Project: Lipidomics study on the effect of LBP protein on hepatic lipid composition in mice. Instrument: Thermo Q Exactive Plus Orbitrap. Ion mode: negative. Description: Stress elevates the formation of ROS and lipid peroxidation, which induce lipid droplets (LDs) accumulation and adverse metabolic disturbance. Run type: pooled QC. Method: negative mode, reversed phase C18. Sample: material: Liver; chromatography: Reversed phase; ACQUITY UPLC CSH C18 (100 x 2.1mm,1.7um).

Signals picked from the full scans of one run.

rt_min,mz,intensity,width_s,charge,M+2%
1.91,384.2545,1.0e6,9,1,-
1.91,616.3631,9.8e5,11,1,-
1.91,464.2785,8.6e5,12,1,-
1.91,423.2520,5.5e5,11,-,-
1.91,392.2918,4.7e5,12,-,-
1.91,383.3279,4.4e5,11,-,-
1.91,348.2542,2.3e5,9,-,-
1.91,270.2155,1.9e5,7,-,-
1.91,1085.6798,1.6e5,6,-,-
1.91,362.8755,1.2e5,8,-,-
1.93,539.2493,9.2e5,8,-,-
1.93,310.2386,4.4e5,11,-,-
1.93,404.2806,3.6e5,11,-,-
1.93,532.3003,2.4e5,7,-,-
1.93,323.0954,2.1e5,8,-,-
1.93,594.3425,2.0e5,6,-,-
1.93,354.2648,1.7e5,8,-,-
1.95,460.2827,6.8e5,11,1,-
1.95,1059.6651,6.4e5,9,-,-
1.95,418.3076,4.7e5,11,-,-
1.95,971.6107,4.4e5,12,1,-
1.95,654.3085,3.7e5,9,-,-
1.95,619.3400,3.3e5,7,-,-
1.95,670.2902,3.3e5,16,-,-
1.95,449.2704,3.2e5,13,-,-
1.95,432.2574,2.3e5,7,-,-
1.95,444.3326,1.9e5,9,-,-
1.97,269.2121,1.2e6,12,-,-
1.97,442.2965,9.7e5,12,1,-
1.97,540.1006,6.5e5,12,-,-
1.97,584.3585,5.0e5,13,-,-
1.97,301.2198,5.0e5,15,-,-
1.97,624.2928,4.6e5,11,-,-
1.97,540.5694,3.8e5,11,-,-
1.97,431.2651,3.5e5,11,-,-
1.97,409.3439,2.8e5,12,-,-
1.99,1530.9950,1.3e6,9,1,38
1.99,380.2808,1.1e6,11,1,-
1.99,360.2546,8.7e5,9,1,-
1.99,395.3280,7.2e5,12,-,-
